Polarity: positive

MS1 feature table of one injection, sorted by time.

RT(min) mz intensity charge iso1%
17.91 490.832 1.3e1 - -
17.92 270.895 4.7e1 - -
17.92 431.748 1.0e1 - -
17.93 420.793 4.4e1 - -
17.93 262.864 3.2e1 - -
17.93 153.003 2.0e1 - -
17.93 110.966 9.5e0 - -
17.94 126.963 2.8e1 - -
17.94 295.870 1.5e1 - -
17.94 236.943 1.2e1 - -
17.94 156.972 5.0e1 - -
17.94 304.897 4.4e1 - -
17.94 110.522 4.1e1 - -
17.94 358.821 1.9e1 - -
17.94 272.897 1.5e1 - -
17.94 125.473 1.4e1 - -
17.95 117.941 3.5e1 - -
17.95 494.821 2.9e1 - -
17.95 406.792 1.5e1 - -
17.95 206.440 1.2e1 - -
17.96 512.826 3.6e1 - -
17.96 146.979 2.5e1 - -
17.96 208.421 9.1e0 - -
17.97 259.895 4.7e1 - -
17.97 144.986 3.1e1 - -
17.97 117.939 2.7e1 - -
17.97 127.458 2.1e1 - -
17.97 451.798 1.9e1 - -
17.97 180.995 1.6e1 - -
17.97 148.474 1.1e1 - -
17.98 263.877 3.1e1 - -
17.98 492.751 1.5e1 - -
17.98 273.905 1.3e1 - -
17.98 515.690 1.1e1 - -
17.99 163.997 1.6e1 - -
17.99 122.970 1.0e1 - -
17.99 127.967 1.7e1 - -
17.99 102.016 1.7e1 - -
18.00 293.861 1.1e1 - -
18.02 318.799 2.7e1 - -
18.02 300.907 2.5e1 - -
18.02 525.725 1.9e1 - -
18.02 136.464 1.4e1 - -
18.03 512.831 3.2e1 - -
18.04 276.901 3.5e1 - -
18.04 137.993 1.6e1 - -
18.05 247.949 1.4e1 - -
18.05 568.672 1.2e1 - -
18.05 153.960 1.0e1 - -
18.05 260.883 2.7e1 - -
18.06 172.001 4.3e1 - -
18.06 176.977 1.5e1 - -
18.06 130.014 1.3e1 - -
18.06 117.965 9.7e0 - -
18.07 112.959 4.5e1 - -
18.07 480.721 3.0e1 - -
18.08 140.998 1.4e1 - -
18.08 127.457 1.1e1 - -
18.09 187.969 1.3e1 - -
18.09 100.016 9.1e0 - -
18.10 244.874 2.8e1 - -
18.10 112.019 2.2e1 - -
18.10 597.654 1.8e1 - -
18.10 242.889 1.2e1 - -
18.11 259.897 5.1e1 - -
18.11 218.872 2.1e1 - -
18.11 260.888 1.9e1 - -
18.11 404.805 9.7e0 - -
18.12 409.796 1.4e1 - -
18.12 481.722 1.2e1 - -
18.12 414.754 1.1e1 - -
18.13 398.766 1.3e1 - -
18.13 334.882 1.0e1 - -
18.14 480.713 3.0e1 - -
18.14 305.905 1.7e1 - -
18.15 129.961 9.1e0 - -
18.16 256.896 2.3e1 - -
18.16 247.875 2.1e1 - -
18.16 100.511 2.0e1 - -
18.16 406.795 1.9e1 - -
18.16 318.802 2.5e1 - -
18.16 140.962 1.7e1 - -
18.17 509.729 2.2e1 - -
18.17 291.864 1.7e1 - -
18.18 248.870 1.6e1 - -
18.19 115.974 3.5e1 - -
18.19 303.888 2.4e1 - -
18.19 102.015 1.0e1 - -
18.20 184.986 2.6e1 - -
18.20 481.733 1.4e1 - -
18.21 241.894 2.4e1 - -
18.21 288.892 1.2e1 - -
18.21 554.720 1.1e1 - -
18.22 156.973 2.0e1 - -
18.22 264.877 1.3e1 - -
18.22 235.872 1.2e1 - -
18.22 259.898 3.1e1 - -
18.23 112.964 3.2e1 - -
18.23 262.867 2.0e1 - -
18.23 265.874 9.1e0 - -
